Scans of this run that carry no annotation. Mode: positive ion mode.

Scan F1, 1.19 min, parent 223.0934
{"msms": [[125.096, 9], [128.958, 7], [130.042, 12], [157.003, 5], [159.966, 7], [170.956, 5], [172.892, 5], [178.050, 7], [195.062, 9], [213.988, 8], [216.968, 5], [218.012, 8], [223.097, 100]]}

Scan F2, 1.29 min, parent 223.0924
{"msms": [[84.957, 6], [111.044, 6], [141.099, 8], [159.053, 5], [211.022, 6], [214.100, 7], [216.968, 11], [218.950, 5], [223.095, 100]]}

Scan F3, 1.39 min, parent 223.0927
{"msms": [[84.961, 5], [87.009, 6], [150.063, 6], [167.019, 10], [179.965, 7], [210.210, 10], [216.962, 5], [219.019, 7], [223.094, 100]]}

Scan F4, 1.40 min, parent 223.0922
{"msms": [[140.053, 6], [148.047, 6], [159.965, 7], [160.976, 12], [177.953, 6], [181.006, 13], [182.986, 7], [200.949, 6], [203.018, 5], [204.107, 7], [204.140, 6], [204.928, 7], [205.071, 8], [207.098, 6], [219.001, 6], [223.095, 100]]}

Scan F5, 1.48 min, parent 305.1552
{"msms": [[130.056, 13], [133.082, 7], [137.056, 28], [164.036, 9], [195.018, 8], [196.242, 10], [216.927, 7], [217.051, 9], [218.077, 9], [245.982, 11], [251.920, 9], [260.134, 9], [261.068, 7], [276.881, 6], [305.159, 100]]}

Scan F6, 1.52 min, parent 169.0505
{"msms": [[74.940, 5], [111.042, 6], [114.022, 6], [126.032, 13], [133.068, 7], [141.052, 39], [142.052, 6], [151.072, 5], [159.031, 5], [169.049, 100]]}

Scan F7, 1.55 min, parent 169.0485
{"msms": [[101.019, 7], [109.030, 13], [124.014, 7], [126.027, 11], [141.035, 9], [141.054, 30], [142.058, 5], [147.051, 9], [169.050, 100]]}

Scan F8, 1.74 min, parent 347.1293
{"msms": [[125.060, 4], [127.012, 5], [127.034, 7], [139.042, 4], [147.043, 5], [149.119, 4], [153.052, 35], [155.066, 8], [159.016, 6], [177.056, 7], [185.024, 5], [185.081, 100], [186.083, 15], [201.162, 4], [202.060, 8], [269.069, 6], [283.056, 5], [287.158, 6], [289.017, 4], [291.160, 6], [335.655, 6]]}

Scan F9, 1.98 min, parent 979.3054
{"msms": [[207.023, 6], [299.106, 4], [352.908, 4], [498.656, 8], [501.157, 100], [502.049, 5], [502.162, 39], [502.363, 6], [503.171, 10], [518.372, 4], [586.424, 4], [597.273, 7], [695.107, 4]]}

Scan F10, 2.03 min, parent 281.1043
{"msms": [[85.032, 13], [98.977, 7], [108.044, 7], [123.043, 6], [124.990, 21], [126.965, 7], [127.039, 17], [146.981, 6], [151.043, 12], [155.142, 9], [161.001, 9], [165.001, 7], [169.048, 8], [182.993, 7], [185.081, 55], [193.044, 14], [197.076, 11], [204.039, 11], [205.042, 8], [211.068, 15], [218.995, 9], [219.066, 6], [223.047, 10], [223.107, 6], [231.065, 6], [238.964, 7], [241.064, 8], [244.011, 11], [246.005, 8], [255.036, 7], [259.060, 29], [268.072, 100], [270.103, 9], [271.046, 11], [277.082, 29], [279.120, 6]]}

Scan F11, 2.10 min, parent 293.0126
{"msms": [[79.056, 9], [123.044, 6], [134.994, 6], [143.105, 5], [145.063, 9], [167.003, 8], [176.997, 5], [189.090, 8], [198.898, 5], [213.128, 4], [222.062, 7], [230.125, 4], [232.005, 5], [235.102, 7], [235.279, 5], [246.920, 7], [248.838, 6], [255.119, 4], [267.012, 4], [274.080, 5], [277.103, 6], [280.038, 5], [282.087, 15], [291.199, 10], [293.015, 100]]}

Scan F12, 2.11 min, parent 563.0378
{"msms": [[138.968, 8], [156.015, 22], [199.957, 7], [206.940, 10], [208.097, 6], [223.067, 6], [242.038, 10], [257.074, 12], [267.158, 7], [271.035, 15], [293.014, 100], [294.018, 26], [294.167, 6], [295.155, 8], [308.023, 11], [308.992, 6], [311.025, 10], [344.994, 7], [346.005, 10], [348.997, 6], [363.008, 7], [376.130, 7], [379.133, 6], [379.359, 6], [381.186, 11], [387.033, 6], [390.093, 8], [405.956, 8], [442.491, 7], [449.683, 8], [467.029, 6], [471.234, 7], [518.082, 7], [519.281, 6], [522.032, 8], [561.319, 8]]}

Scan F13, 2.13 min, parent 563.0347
{"msms": [[122.038, 5], [136.095, 5], [137.062, 4], [175.123, 4], [195.976, 6], [237.102, 7], [271.031, 13], [272.043, 5], [290.020, 4], [291.153, 4], [293.012, 100], [294.011, 24], [295.065, 4], [295.153, 8], [296.152, 5], [311.027, 9], [319.062, 6], [321.984, 4], [365.125, 7], [403.143, 5], [414.139, 5], [428.048, 6], [441.002, 6], [472.906, 5], [502.105, 7], [511.587, 4], [516.105, 7], [542.308, 6], [542.833, 5], [554.239, 6]]}

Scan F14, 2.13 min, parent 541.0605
{"msms": [[116.027, 5], [133.062, 6], [142.019, 5], [156.012, 25], [157.976, 4], [219.089, 5], [232.154, 6], [237.108, 6], [249.071, 4], [254.908, 7], [269.128, 13], [270.205, 5], [271.032, 100], [271.085, 6], [271.115, 4], [272.036, 11], [273.025, 7], [281.083, 5], [283.119, 6], [288.006, 7], [313.174, 6], [315.190, 6], [337.059, 6], [338.973, 7], [359.142, 5], [359.228, 5], [362.985, 5], [363.018, 5], [363.989, 5], [377.157, 5], [393.961, 7], [401.071, 7], [419.417, 5], [454.479, 7], [462.172, 6], [467.140, 6]]}

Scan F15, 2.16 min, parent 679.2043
{"msms": [[180.099, 5], [181.068, 4], [217.113, 6], [246.168, 6], [255.127, 5], [281.104, 5], [284.124, 6], [293.012, 7], [296.006, 4], [308.974, 5], [316.992, 5], [319.983, 10], [339.982, 5], [341.122, 5], [343.102, 4], [350.973, 5], [355.168, 5], [375.728, 8], [395.141, 5], [399.091, 5], [409.180, 100], [410.186, 23], [411.174, 5], [411.201, 4], [412.190, 4], [436.969, 4], [443.005, 9], [443.132, 5], [462.008, 5], [477.546, 6], [484.975, 4], [504.008, 5], [505.590, 5], [597.971, 5], [609.656, 5], [642.228, 5]]}

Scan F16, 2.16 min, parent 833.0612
{"msms": [[209.157, 4], [293.015, 100], [294.019, 11], [295.012, 12], [318.844, 4], [349.122, 5], [418.776, 5], [463.947, 4], [563.037, 20], [564.043, 13], [587.119, 5], [612.106, 4]]}

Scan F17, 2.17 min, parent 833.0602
{"msms": [[105.070, 7], [193.050, 5], [199.956, 12], [221.159, 4], [265.078, 5], [271.035, 5], [293.013, 100], [293.098, 5], [294.015, 15], [295.005, 17], [297.010, 5], [311.025, 15], [329.906, 5], [334.038, 8], [344.996, 8], [365.137, 5], [409.186, 5], [413.235, 5], [457.529, 6], [487.100, 6], [487.552, 6], [500.133, 5], [509.069, 5], [557.522, 6], [563.037, 35], [564.038, 15], [565.037, 6], [598.128, 6], [608.898, 6], [647.031, 5], [647.535, 7], [647.966, 5], [726.914, 5], [742.451, 5], [821.648, 6], [829.367, 5]]}

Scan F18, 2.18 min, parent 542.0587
{"msms": [[156.011, 26], [157.005, 6], [271.032, 100], [272.035, 20], [273.024, 5], [390.088, 4]]}

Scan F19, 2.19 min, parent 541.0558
{"msms": [[156.012, 57], [157.016, 10], [215.063, 7], [254.948, 5], [271.034, 100], [272.035, 6], [273.029, 9], [301.059, 4], [313.050, 4], [326.992, 4], [414.230, 4], [415.039, 5], [431.525, 5], [474.507, 5]]}

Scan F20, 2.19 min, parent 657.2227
{"msms": [[133.050, 7], [156.011, 39], [161.049, 7], [183.068, 4], [222.083, 6], [233.077, 6], [271.031, 100], [272.040, 20], [273.033, 7], [276.070, 9], [284.108, 5], [315.077, 8], [319.298, 5], [326.997, 7], [348.079, 8], [367.126, 6], [385.202, 6], [388.257, 7], [413.965, 8], [420.047, 6], [451.547, 8], [454.695, 4], [459.214, 4], [498.972, 5], [509.977, 5], [514.080, 8], [514.371, 9], [516.398, 5], [526.003, 6], [532.109, 10], [553.065, 6], [564.095, 4], [607.171, 8], [622.021, 5], [638.142, 6], [640.230, 5]]}

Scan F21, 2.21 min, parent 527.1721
{"msms": [[118.995, 10], [156.020, 8], [187.015, 6], [189.046, 5], [190.042, 6], [206.050, 5], [220.999, 6], [225.050, 5], [249.143, 7], [256.177, 7], [264.116, 5], [269.066, 5], [283.124, 12], [294.072, 7], [309.124, 8], [329.110, 6], [330.086, 9], [343.873, 8], [344.852, 5], [353.104, 7], [371.020, 5], [379.229, 7], [391.047, 6], [397.190, 6], [403.109, 7], [416.160, 6], [447.097, 7], [465.173, 6], [467.184, 8], [474.511, 9], [491.152, 7], [493.582, 11], [497.263, 5], [509.176, 5], [524.074, 7], [527.179, 100]]}

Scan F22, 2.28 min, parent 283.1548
{"msms": [[127.039, 34], [129.055, 27], [136.929, 48], [145.048, 29], [157.011, 26], [161.060, 47], [170.999, 27], [174.070, 35], [183.102, 31], [185.027, 60], [194.174, 44], [221.135, 42], [223.019, 39], [223.071, 48], [223.127, 29], [229.001, 37], [236.143, 35], [261.062, 42], [262.987, 39], [264.932, 27], [265.147, 85], [267.144, 44], [280.761, 26], [281.130, 100]]}

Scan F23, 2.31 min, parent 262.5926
{"msms": [[81.034, 12], [98.975, 8], [121.103, 7], [133.016, 7], [133.104, 8], [143.090, 8], [145.073, 10], [147.084, 11], [158.999, 11], [171.063, 7], [171.080, 7], [171.119, 9], [175.041, 7], [175.075, 17], [175.108, 9], [176.057, 9], [182.057, 12], [183.067, 7], [184.071, 10], [185.098, 8], [185.128, 8], [189.125, 13], [190.071, 10], [195.071, 7], [196.003, 7], [197.092, 12], [211.110, 7], [227.073, 49], [229.118, 10], [233.075, 16], [236.078, 26], [245.085, 17], [247.157, 8], [251.088, 100], [252.086, 9], [260.086, 17]]}

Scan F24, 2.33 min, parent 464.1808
{"msms": [[93.067, 8], [127.007, 9], [145.051, 21], [147.066, 13], [153.096, 13], [154.134, 13], [173.093, 16], [177.129, 9], [193.085, 17], [201.070, 10], [205.048, 8], [206.066, 9], [219.027, 11], [233.118, 10], [247.132, 21], [257.065, 9], [265.115, 11], [265.147, 63], [266.147, 9], [285.065, 10], [287.142, 8], [299.057, 10], [303.090, 17], [321.108, 18], [339.113, 41], [357.126, 10], [365.143, 9], [374.147, 18], [382.129, 9], [382.678, 9], [384.166, 12], [407.186, 11], [414.148, 9], [449.180, 15], [455.673, 11], [464.182, 100]]}

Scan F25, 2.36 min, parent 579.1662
{"msms": [[101.060, 6], [108.056, 6], [125.057, 8], [183.002, 6], [190.063, 7], [248.136, 6], [250.140, 7], [252.052, 9], [266.144, 6], [278.120, 6], [291.044, 5], [321.979, 7], [327.063, 5], [337.004, 7], [345.735, 11], [365.089, 6], [404.781, 5], [410.099, 7], [415.081, 6], [417.156, 6], [461.071, 5], [470.031, 6], [483.143, 9], [486.064, 9], [495.158, 9], [496.800, 8], [513.745, 9], [519.136, 7], [522.158, 8], [527.196, 7], [528.448, 5], [531.146, 12], [545.130, 6], [574.598, 5], [575.719, 7], [579.169, 100]]}

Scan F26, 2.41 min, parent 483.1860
{"msms": [[137.058, 15], [140.004, 6], [161.074, 7], [163.076, 7], [199.141, 9], [210.016, 8], [225.091, 7], [229.078, 6], [238.106, 6], [239.097, 6], [241.144, 7], [246.065, 7], [249.110, 6], [253.072, 6], [265.147, 8], [272.094, 6], [281.081, 6], [285.112, 14], [304.172, 9], [321.112, 7], [323.133, 7], [325.278, 9], [329.065, 9], [330.870, 6], [349.044, 9], [350.188, 11], [356.095, 6], [357.081, 9], [360.166, 10], [386.458, 7], [403.079, 6], [413.009, 8], [443.212, 9], [456.403, 12], [476.287, 9], [483.187, 100]]}

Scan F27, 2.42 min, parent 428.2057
{"msms": [[86.098, 8], [104.108, 47], [124.989, 10], [140.043, 6], [148.087, 8], [153.011, 13], [176.027, 11], [183.908, 9], [184.072, 55], [185.083, 16], [195.019, 7], [201.004, 6], [208.049, 8], [228.960, 9], [239.090, 6], [245.152, 6], [255.058, 6], [258.118, 7], [262.041, 9], [265.056, 7], [275.054, 6], [295.058, 9], [299.028, 9], [302.101, 6], [358.198, 11], [368.063, 7], [390.956, 8], [394.000, 6], [394.177, 9], [410.199, 12], [426.042, 7], [428.207, 100]]}

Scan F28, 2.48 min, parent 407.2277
{"msms": [[122.033, 11], [131.987, 6], [156.013, 8], [167.069, 8], [190.142, 11], [199.134, 9], [202.055, 6], [215.063, 8], [224.101, 9], [228.124, 8], [244.089, 9], [269.243, 11], [273.104, 6], [275.087, 9], [278.113, 7], [281.071, 8], [283.046, 6], [302.191, 7], [320.134, 8], [339.186, 7], [348.073, 7], [351.199, 5], [373.195, 9], [376.977, 12], [394.872, 7], [405.000, 7], [405.192, 6], [407.224, 100]]}

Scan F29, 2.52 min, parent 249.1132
{"msms": [[74.935, 6], [95.083, 6], [120.083, 10], [128.062, 17], [146.073, 6], [158.071, 18], [159.088, 8], [161.065, 9], [162.086, 5], [171.077, 7], [187.076, 9], [203.018, 7], [203.066, 16], [204.071, 12], [205.082, 6], [207.051, 5], [208.930, 9], [213.146, 5], [223.073, 6], [227.107, 8], [231.097, 13], [233.114, 9], [234.107, 7], [249.115, 100]]}

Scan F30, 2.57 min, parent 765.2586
{"msms": [[151.041, 3], [160.995, 4], [187.051, 5], [231.061, 4], [264.123, 3], [265.093, 6], [305.098, 5], [311.316, 6], [341.047, 4], [368.095, 3], [401.165, 4], [422.130, 3], [424.069, 4], [457.063, 4], [467.121, 4], [476.144, 4], [505.191, 5], [510.285, 4], [516.667, 3], [516.717, 7], [556.146, 4], [574.107, 4], [587.184, 3], [598.256, 3], [601.224, 4], [602.187, 5], [603.206, 10], [605.203, 6], [643.677, 4], [654.061, 4], [678.052, 4], [681.226, 5], [682.196, 4], [699.025, 4], [763.251, 4], [765.261, 100]]}

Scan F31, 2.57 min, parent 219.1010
{"msms": [[97.070, 5], [128.061, 8], [128.114, 5], [129.063, 4], [141.072, 6], [141.088, 4], [144.074, 5], [158.068, 5], [159.081, 7], [173.105, 5], [174.067, 7], [175.019, 5], [175.076, 4], [185.056, 4], [186.065, 12], [188.083, 7], [189.093, 13], [199.020, 5], [199.135, 5], [200.126, 5], [201.087, 11], [209.089, 5], [214.995, 5], [219.103, 100]]}

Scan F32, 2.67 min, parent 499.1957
{"msms": [[84.036, 7], [104.105, 6], [123.046, 8], [151.108, 9], [155.066, 6], [175.021, 9], [181.048, 7], [184.076, 7], [206.043, 6], [216.140, 6], [221.137, 6], [236.933, 7], [241.114, 6], [253.081, 7], [253.140, 8], [276.038, 10], [283.152, 15], [284.931, 7], [285.138, 7], [287.053, 6], [297.114, 7], [321.114, 10], [351.098, 8], [353.103, 7], [362.044, 8], [367.183, 9], [370.169, 6], [372.143, 7], [380.259, 9], [386.145, 9], [429.158, 9], [451.177, 6], [454.183, 6], [488.211, 6], [496.248, 11], [499.195, 100]]}

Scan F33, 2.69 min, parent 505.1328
{"msms": [[86.098, 8], [97.079, 7], [121.112, 12], [135.096, 9], [137.097, 12], [138.103, 9], [143.086, 7], [162.039, 13], [167.110, 7], [177.166, 12], [191.126, 8], [191.141, 11], [195.172, 7], [204.059, 7], [209.099, 10], [213.193, 9], [227.135, 8], [251.083, 11], [268.027, 8], [268.937, 8], [277.069, 8], [291.112, 9], [315.051, 9], [334.009, 8], [364.027, 10], [371.141, 8], [374.184, 12], [388.033, 7], [400.230, 9], [412.086, 10], [421.099, 8], [423.104, 10], [424.208, 10], [458.122, 9], [503.194, 9], [505.129, 100]]}

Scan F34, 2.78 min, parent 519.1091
{"msms": [[123.008, 5], [127.049, 5], [128.077, 5], [133.086, 11], [153.092, 5], [169.126, 6], [178.964, 9], [181.052, 11], [182.056, 6], [184.066, 6], [189.008, 8], [196.051, 5], [228.100, 5], [249.119, 8], [252.136, 8], [257.021, 8], [261.018, 6], [267.156, 10], [305.135, 5], [306.063, 7], [310.021, 7], [313.806, 6], [335.090, 10], [361.087, 8], [388.878, 7], [390.886, 7], [396.062, 5], [455.079, 9], [467.138, 5], [481.081, 5], [484.709, 6], [501.091, 8], [516.272, 8], [517.245, 8], [517.327, 7], [519.114, 100]]}

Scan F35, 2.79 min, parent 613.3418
{"msms": [[151.039, 1], [174.058, 1], [178.084, 1], [189.088, 1], [233.060, 1], [237.006, 1], [239.061, 1], [267.147, 2], [271.072, 1], [295.158, 1], [323.193, 1], [334.167, 1], [342.065, 1], [351.190, 1], [379.019, 1], [392.040, 2], [415.979, 1], [419.218, 1], [425.708, 1], [428.881, 1], [431.006, 1], [522.048, 1], [526.646, 1], [527.206, 1], [533.998, 1], [534.662, 1], [539.153, 1], [542.510, 1], [546.115, 1], [573.115, 1], [577.600, 1], [608.296, 1], [610.221, 1], [610.708, 1], [611.194, 1], [613.340, 100]]}

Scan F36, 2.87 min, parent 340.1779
{"msms": [[121.066, 4], [165.125, 7], [189.011, 5], [202.041, 6], [202.091, 5], [209.092, 7], [219.015, 6], [223.031, 7], [224.155, 4], [227.133, 5], [230.044, 6], [230.075, 5], [231.051, 5], [237.097, 4], [258.080, 8], [268.150, 4], [275.120, 6], [293.984, 8], [305.094, 5], [309.173, 4], [321.119, 5], [321.171, 5], [323.185, 10], [332.084, 5], [338.676, 5], [340.180, 100]]}

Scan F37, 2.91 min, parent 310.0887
{"msms": [[85.031, 28], [87.045, 22], [99.048, 18], [108.099, 26], [146.993, 28], [148.113, 19], [151.073, 20], [173.061, 29], [183.061, 33], [189.011, 24], [190.079, 25], [193.049, 24], [193.129, 31], [197.011, 24], [199.925, 28], [201.087, 24], [203.068, 23], [203.114, 27], [204.181, 21], [205.086, 45], [219.059, 32], [231.100, 20], [237.032, 19], [238.074, 23], [246.109, 31], [247.085, 30], [249.147, 30], [251.099, 27], [255.058, 30], [263.078, 22], [267.012, 28], [280.082, 24], [287.080, 21], [293.207, 22], [308.153, 100], [310.087, 25]]}

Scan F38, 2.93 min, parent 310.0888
{"msms": [[97.103, 19], [112.038, 31], [133.068, 28], [155.105, 26], [161.013, 20], [161.096, 23], [167.036, 23], [167.072, 24], [178.064, 23], [181.049, 20], [183.106, 28], [184.035, 17], [190.019, 22], [194.137, 25], [195.123, 29], [200.051, 18], [212.062, 21], [213.162, 19], [221.986, 20], [227.027, 22], [229.107, 27], [232.028, 21], [233.156, 30], [239.996, 16], [245.067, 100], [262.089, 30], [263.067, 40], [288.082, 18], [291.053, 22], [308.166, 57], [310.086, 25]]}

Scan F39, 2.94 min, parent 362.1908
{"msms": [[80.056, 6], [82.065, 4], [107.070, 5], [111.044, 5], [115.052, 5], [133.087, 5], [145.053, 5], [147.045, 4], [161.061, 7], [162.065, 4], [166.094, 6], [170.097, 5], [179.067, 6], [181.033, 5], [186.037, 6], [189.059, 4], [189.943, 7], [202.868, 5], [216.018, 5], [230.031, 4], [244.055, 6], [253.075, 11], [261.180, 11], [263.084, 5], [267.058, 4], [288.146, 8], [307.220, 6], [309.177, 4], [311.075, 5], [312.086, 6], [328.117, 7], [331.105, 5], [340.660, 6], [351.046, 5], [362.193, 100]]}

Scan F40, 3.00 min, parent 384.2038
{"msms": [[104.112, 3], [125.033, 5], [133.047, 5], [151.034, 4], [175.135, 5], [185.082, 3], [232.127, 6], [233.074, 4], [244.931, 3], [247.138, 4], [250.904, 3], [252.108, 4], [253.107, 3], [274.914, 3], [285.141, 4], [300.918, 3], [313.086, 4], [322.166, 4], [325.163, 4], [326.139, 4], [327.063, 3], [345.224, 5], [349.160, 4], [357.026, 3], [363.141, 3], [371.039, 3], [381.687, 9], [382.246, 5], [382.689, 4], [384.204, 100]]}
